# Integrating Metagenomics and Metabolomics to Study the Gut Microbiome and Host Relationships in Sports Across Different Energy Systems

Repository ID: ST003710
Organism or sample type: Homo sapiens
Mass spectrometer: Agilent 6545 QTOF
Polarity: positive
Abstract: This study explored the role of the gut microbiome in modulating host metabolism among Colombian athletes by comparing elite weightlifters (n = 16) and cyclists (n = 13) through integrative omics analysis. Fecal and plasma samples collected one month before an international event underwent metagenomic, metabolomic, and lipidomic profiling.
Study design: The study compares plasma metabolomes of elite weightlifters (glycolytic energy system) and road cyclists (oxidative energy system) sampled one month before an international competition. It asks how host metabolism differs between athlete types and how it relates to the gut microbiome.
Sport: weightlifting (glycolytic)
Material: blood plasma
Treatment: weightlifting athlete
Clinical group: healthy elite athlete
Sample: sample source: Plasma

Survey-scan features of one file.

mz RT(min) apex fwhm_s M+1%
99.959 0.27 1.5e3 8 -
99.959 0.42 1.6e3 11 -
97.953 0.43 1.8e3 6 -
72.946 0.48 3.1e3 11 -
60.995 0.53 2.8e3 3 -
110.072 0.55 8.2e3 3 -
959.967 0.55 7.6e3 4 -
207.051 0.57 5.9e3 3 -
177.061 0.57 4.1e3 3 -
296.067 0.58 3.4e3 5 -
203.077 0.62 3.2e3 3 -
175.119 0.62 3.0e3 6 -
959.198 0.63 8.9e3 3 -
85.028 0.63 5.5e3 3 -
683.080 0.63 4.6e3 3 -
258.110 0.63 3.0e3 4 -
974.155 0.65 7.8e3 4 -
142.086 0.65 5.4e3 3 -
485.359 0.65 4.9e3 4 -
172.133 0.65 4.3e3 4 -
241.155 0.65 3.4e3 3 -
698.036 0.65 2.6e3 4 -
101.059 0.65 2.4e3 7 -
135.044 0.65 2.4e3 4 -
367.991 0.65 1.8e3 12 -
355.011 0.65 1.7e3 6 -
100.075 0.65 1.5e3 3 -
256.066 0.65 1.4e3 3 -
88.039 0.67 8.5e3 9 -
134.045 0.67 7.1e3 9 -
123.044 0.67 6.6e3 4 -
188.079 0.67 5.8e3 11 -
915.227 0.67 5.4e3 7 40
990.128 0.67 5.0e3 4 31
119.049 0.67 4.2e3 4 -
607.161 0.67 4.0e3 7 -
142.050 0.67 3.6e3 8 -
203.103 0.67 2.7e3 9 -
923.218 0.67 2.7e3 4 42
937.209 0.67 2.2e3 4 -
324.001 0.67 2.1e3 8 -
162.079 0.67 2.0e3 9 -
107.049 0.67 1.9e3 4 -
115.079 0.67 1.9e3 8 -
939.190 0.67 1.5e3 4 -
631.128 0.67 1.4e3 6 -
901.238 0.68 8.4e3 8 47
676.054 0.68 8.3e3 8 34
116.071 0.68 7.7e3 12 -
104.071 0.68 7.3e3 10 -
928.196 0.68 4.6e3 7 33
609.149 0.68 4.0e3 8 29
636.104 0.68 2.6e3 10 31
231.056 0.68 2.6e3 9 -
287.055 0.68 2.4e3 6 -
100.039 0.68 2.4e3 9 -
383.965 0.68 1.9e3 6 -
60.045 0.68 1.8e3 6 -
585.188 0.68 1.8e3 4 -
162.090 0.68 1.7e3 10 -
264.989 0.68 1.5e3 7 -
950.176 0.68 1.5e3 6 -
123.055 0.68 1.4e3 5 -
339.976 0.68 1.3e3 5 -
235.093 0.70 7.1e3 16 13
133.091 0.70 4.2e3 10 -
146.045 0.70 2.9e3 9 -
289.061 0.70 1.8e3 8 -
271.051 0.70 1.6e3 15 -
132.029 0.70 1.5e3 10 -
136.931 0.70 1.4e3 17 -
351.013 0.70 1.4e3 10 -
294.133 0.72 6.9e3 10 25
983.103 0.72 4.5e3 9 67
143.082 0.72 2.8e3 11 -
129.066 0.72 2.6e3 9 -
269.045 0.72 1.5e3 7 -
159.969 0.72 1.4e3 5 -
872.184 0.73 2.1e3 9 49
662.059 0.73 1.4e3 25 -
98.984 0.75 6.4e3 14 -
349.018 0.75 3.0e3 17 -
691.013 0.75 2.7e3 35 -
97.076 0.75 2.2e3 16 -
342.015 0.75 1.5e3 21 -
158.962 0.75 1.4e3 8 -
189.087 0.76 4.2e3 13 -
99.092 0.76 2.1e3 15 -
641.109 0.76 2.0e3 11 -
350.017 0.76 1.8e3 15 -
243.006 0.78 4.2e3 29 -
130.086 0.78 2.7e3 6 -
258.030 0.78 1.6e3 14 -
82.945 0.78 1.4e3 38 -
115.070 0.78 1.3e3 11 -
241.155 0.80 8.3e3 8 -
133.007 0.80 7.2e3 4 -
144.102 0.80 7.0e3 4 -
114.997 0.80 6.1e3 4 -
133.032 0.80 5.7e3 4 -
142.086 0.80 5.5e3 5 -
85.029 0.80 5.3e3 4 -
111.008 0.80 4.3e3 3 -
172.134 0.80 4.2e3 6 -
230.158 0.80 4.1e3 5 -
130.050 0.80 3.1e3 6 -
229.185 0.80 2.3e3 5 -
229.999 0.80 2.1e3 11 -
344.014 0.80 2.0e3 5 -
284.080 0.80 2.0e3 3 -
262.129 0.80 1.9e3 5 -
300.024 0.80 1.7e3 23 -
171.022 0.80 1.5e3 9 -
111.092 0.80 1.4e3 12 -
105.044 0.81 4.6e3 3 -
108.081 0.81 4.5e3 5 -
174.076 0.81 3.7e3 5 -
96.052 0.81 2.9e3 4 -
307.113 0.81 2.4e3 6 -
141.066 0.81 2.0e3 23 -
113.107 0.81 1.6e3 11 -
142.991 0.81 1.3e3 8 -
118.097 0.81 1.3e3 13 -
109.065 0.83 8.2e3 4 -
103.055 0.83 7.8e3 4 -
527.084 0.83 6.6e3 4 36
137.060 0.83 5.5e3 4 -
819.175 0.83 3.8e3 4 40
329.096 0.83 3.4e3 4 -
114.076 0.85 6.3e3 25 -
261.057 0.85 1.6e3 5 -
692.018 0.86 3.4e3 27 -
154.050 0.88 7.2e3 5 -
108.045 0.90 7.9e3 4 -
112.100 0.90 4.8e3 32 -
86.096 0.90 1.9e3 10 -
276.144 0.91 4.3e3 6 -
110.060 0.91 2.9e3 5 -
70.065 0.91 1.7e3 10 -
142.086 0.93 3.5e3 7 -
174.009 0.93 2.4e3 25 -
693.022 0.93 1.8e3 34 49
257.113 0.93 1.8e3 5 -
769.194 0.93 1.7e3 5 -
477.104 0.95 7.0e3 5 -
348.019 0.95 1.6e3 16 -
822.103 0.95 1.4e3 6 80
144.102 0.98 2.4e3 6 -
167.056 0.98 2.1e3 5 -
159.065 0.98 1.8e3 9 -
124.051 0.98 1.7e3 6 -
114.085 1.01 2.2e3 23 -
157.006 1.01 2.0e3 15 -
85.029 1.01 1.5e3 8 -
262.165 1.03 4.1e3 6 24
130.066 1.03 1.6e3 4 -
130.966 1.03 1.3e3 9 -
113.964 1.05 3.1e3 52 -
166.072 1.06 3.4e3 7 17
110.035 1.14 1.3e3 5 -
151.062 1.16 4.5e3 8 -
315.129 1.16 2.6e3 16 -
97.008 1.19 1.6e3 22 -
71.940 1.21 2.6e3 7 -
170.914 1.21 1.8e3 6 -
90.904 1.26 1.5e3 6 -
87.924 1.26 1.3e3 20 -
85.945 1.28 2.5e3 86 -
77.941 1.28 1.7e3 7 -
86.937 1.33 1.3e3 4 -
146.060 1.34 5.2e3 6 19
136.076 1.34 4.6e3 7 -
120.044 1.34 3.1e3 6 -
209.092 1.34 1.7e3 6 -
192.065 1.34 1.4e3 6 -
100.076 1.36 7.3e3 6 -
118.098 1.36 1.3e3 35 -
174.055 1.38 1.7e3 7 -
117.057 1.38 1.5e3 8 -
102.046 1.39 8.5e3 5 -
121.105 1.39 5.2e3 5 -
121.064 1.39 4.5e3 7 -
112.051 1.39 3.7e3 6 -
79.055 1.39 2.6e3 7 -
104.077 1.39 2.5e3 6 -
101.038 1.39 1.4e3 6 -
105.070 1.41 5.3e3 6 -
104.069 1.41 3.5e3 7 -
149.060 1.41 3.0e3 6 -
511.089 1.41 2.8e3 6 29
132.098 1.41 2.3e3 27 -
56.942 1.47 1.7e3 4 -
943.988 1.47 1.3e3 17 -
99.958 1.51 1.4e3 51 -
114.066 1.52 1.9e3 22 -
116.070 1.54 1.5e3 8 -
126.092 1.56 1.3e3 4 -
117.935 1.57 1.7e3 9 -
122.054 1.59 1.6e3 6 -
224.128 1.64 5.9e3 63 -
67.998 1.64 1.4e3 8 -
87.925 1.64 1.3e3 9 -
163.062 1.71 2.1e3 7 -
137.082 1.71 1.4e3 8 -
110.071 1.71 1.4e3 9 -
113.035 1.71 1.3e3 8 -
122.058 1.72 2.4e3 5 -
180.088 1.77 5.9e3 7 -
55.935 1.77 2.9e3 64 -
384.115 1.77 2.0e3 6 -
173.081 1.84 1.4e3 7 -
165.055 1.85 1.9e3 5 -
232.154 1.87 7.7e3 7 11
117.935 1.89 1.4e3 7 -
90.948 1.92 8.5e3 319 -
88.932 1.92 7.7e3 94 -
88.951 1.92 1.4e3 18 -
60.987 1.94 7.7e3 206 -
98.060 1.99 3.3e3 6 -
232.155 2.00 3.6e3 5 -
126.102 2.00 1.5e3 6 -
128.950 2.04 1.3e3 5 -
106.943 2.05 2.8e3 36 -
89.940 2.07 2.9e3 24 -
72.954 2.15 2.1e3 462 -
195.113 2.17 4.2e3 6 -
72.946 2.17 2.3e3 88 -
93.984 2.17 2.1e3 13 -
118.098 2.23 1.3e3 40 -
924.015 2.25 4.0e3 405 -
97.008 2.28 2.9e3 12 -
99.959 2.28 1.6e3 31 -
121.072 2.30 1.5e3 58 -
303.025 2.30 1.4e3 12 -
100.957 2.32 1.5e3 40 -
959.965 2.33 1.5e3 19 -
181.072 2.35 7.0e3 5 -
124.050 2.35 4.7e3 5 -
184.076 2.37 1.5e3 4 -
105.935 2.40 4.9e3 234 -
189.113 2.45 2.0e3 6 -
189.088 2.46 7.0e3 8 -
189.101 2.46 6.4e3 4 -
127.054 2.46 5.1e3 5 -
550.100 2.46 3.9e3 5 32
463.107 2.46 3.6e3 5 -
105.070 2.46 3.4e3 6 -
77.039 2.46 2.8e3 6 -
147.087 2.46 2.4e3 5 -
409.186 2.46 2.4e3 5 -
140.049 2.46 2.3e3 5 -
637.234 2.46 2.2e3 4 -
145.107 2.46 2.0e3 5 -
754.190 2.46 2.0e3 5 53
145.098 2.46 1.9e3 4 -
158.084 2.46 1.4e3 6 -
103.054 2.48 4.7e3 6 -
116.050 2.48 4.5e3 5 -
157.076 2.48 3.7e3 5 -
141.057 2.48 3.6e3 5 -
147.077 2.48 2.5e3 7 -
243.052 2.48 1.9e3 6 -
128.049 2.48 1.8e3 4 -
227.079 2.48 1.6e3 6 -
116.070 2.48 1.6e3 8 -
97.953 2.50 1.4e3 16 -
303.023 2.53 1.3e3 14 -
206.917 2.55 1.5e3 12 -
118.943 2.56 1.9e3 14 -
72.946 2.58 2.3e3 32 -
118.098 2.60 1.3e3 23 -
91.955 2.61 1.3e3 4 -
102.947 2.63 1.4e3 13 -
132.101 2.66 2.2e3 5 -
959.966 2.66 1.6e3 15 -
485.358 2.68 2.2e3 17 -
132.044 2.70 2.2e3 4 -
87.924 2.70 1.3e3 14 -
98.984 2.71 1.3e3 6 -
302.197 2.74 1.5e3 19 -
173.039 2.78 1.3e3 5 -
123.117 2.79 1.4e3 12 -
102.092 2.81 2.9e3 18 -
117.935 2.81 1.7e3 10 -
156.974 2.83 1.4e3 6 -
244.155 2.84 2.0e3 4 -
132.045 2.89 3.3e3 9 -
67.998 2.89 1.7e3 10 -
134.060 2.91 4.2e3 6 -
106.065 2.91 1.7e3 4 -
133.052 2.91 1.6e3 6 -
165.054 2.93 1.7e3 10 -
247.145 2.96 7.7e3 4 -
143.073 2.96 4.7e3 4 -
170.060 2.96 4.0e3 4 -
106.992 2.96 3.4e3 15 -
142.065 2.96 2.8e3 4 -
115.054 2.96 2.3e3 7 -
117.070 2.96 1.4e3 4 -
117.057 2.96 1.3e3 4 -
197.128 3.03 6.1e3 4 -
120.081 3.04 2.5e3 3 -
75.974 3.04 1.3e3 12 -
71.929 3.07 5.0e3 27 -
190.090 3.12 1.7e3 4 -
87.924 3.12 1.4e3 28 -
195.087 3.17 6.4e3 4 -
138.066 3.17 3.3e3 4 -
160.074 3.17 1.3e3 16 -
105.044 3.22 2.8e3 6 -
187.097 3.22 2.4e3 5 -
123.117 3.22 2.0e3 14 -
95.049 3.22 1.8e3 5 -
102.091 3.24 3.2e3 9 -
202.107 3.26 3.0e3 11 -
145.049 3.27 1.3e3 6 -
586.379 3.29 4.1e3 10 33
193.139 3.29 1.4e3 10 -
384.774 3.32 1.4e3 9 -
265.119 3.34 4.7e3 4 -
136.076 3.34 4.2e3 5 -
147.076 3.34 3.8e3 4 -
303.075 3.34 3.4e3 4 -
70.942 3.34 2.2e3 7 -
84.044 3.34 2.0e3 5 -
129.066 3.34 1.4e3 4 -
73.945 3.39 6.4e3 167 -
327.203 3.39 1.7e3 11 -
174.186 3.40 1.8e3 25 -
340.260 3.57 1.6e3 13 28
959.964 3.62 1.5e3 24 -
388.254 3.65 1.5e3 8 -
280.154 3.67 8.7e3 5 -
371.227 3.67 2.2e3 8 24
685.393 3.67 1.4e3 6 53
122.054 3.73 1.4e3 26 -
135.044 3.75 4.8e3 135 -
133.067 3.78 1.4e3 6 -
161.064 3.80 1.4e3 8 -
179.987 3.80 1.3e3 5 -
173.107 3.80 1.3e3 19 -
119.090 3.80 1.3e3 8 -
599.391 3.82 3.1e3 5 45
346.010 3.82 2.6e3 9 -
102.092 3.82 1.8e3 9 -
194.974 3.82 1.5e3 5 -
88.952 3.82 1.3e3 15 -
194.118 3.85 4.3e3 66 -
415.254 3.90 2.6e3 5 -
432.281 3.92 3.7e3 5 31
195.092 3.93 7.5e3 4 -
77.039 3.93 3.3e3 5 -
87.924 3.93 1.9e3 6 -
114.091 4.07 5.5e3 4 -
319.165 4.08 8.8e3 4 14
130.065 4.08 1.7e3 4 -
117.935 4.10 1.6e3 8 -
476.307 4.13 6.0e3 4 -
459.280 4.13 2.1e3 4 -
120.081 4.15 1.3e3 11 -
350.207 4.20 1.9e3 4 -
699.407 4.21 3.9e3 8 53
161.063 4.21 1.3e3 11 -
453.344 4.23 7.0e3 5 34
202.107 4.23 1.3e3 6 -
281.105 4.26 2.7e3 3 -
180.021 4.26 2.0e3 4 -
102.091 4.28 1.6e3 12 -
112.100 4.30 1.4e3 15 -
520.333 4.33 5.5e3 4 27
317.056 4.38 1.3e3 15 -
243.007 4.43 1.5e3 26 -
260.186 4.46 7.4e3 4 -
120.081 4.46 1.6e3 7 -
77.941 4.48 1.4e3 11 -
564.359 4.49 6.0e3 6 28
99.959 4.49 1.5e3 12 -
118.098 4.49 1.4e3 35 -
109.101 4.51 5.3e3 4 -
77.039 4.51 1.7e3 25 -
460.276 4.56 1.5e3 5 -
206.917 4.56 1.5e3 26 -
118.065 4.63 1.8e3 4 -
160.076 4.63 1.6e3 9 -
102.091 4.63 1.3e3 7 -
608.385 4.66 3.6e3 4 34
84.937 4.66 1.3e3 9 -
566.427 4.68 8.3e3 4 31
122.055 4.71 1.7e3 7 -
304.213 4.73 5.5e3 5 -
165.055 4.73 2.5e3 5 -
102.013 4.74 1.3e3 4 -
504.301 4.76 2.5e3 4 -
222.113 4.77 1.6e3 23 -
132.080 4.79 2.5e3 5 -
97.008 4.79 1.7e3 6 -
102.947 4.79 1.3e3 9 -
149.045 4.81 2.1e3 5 -
652.411 4.81 1.9e3 4 -
151.025 4.81 1.9e3 8 -
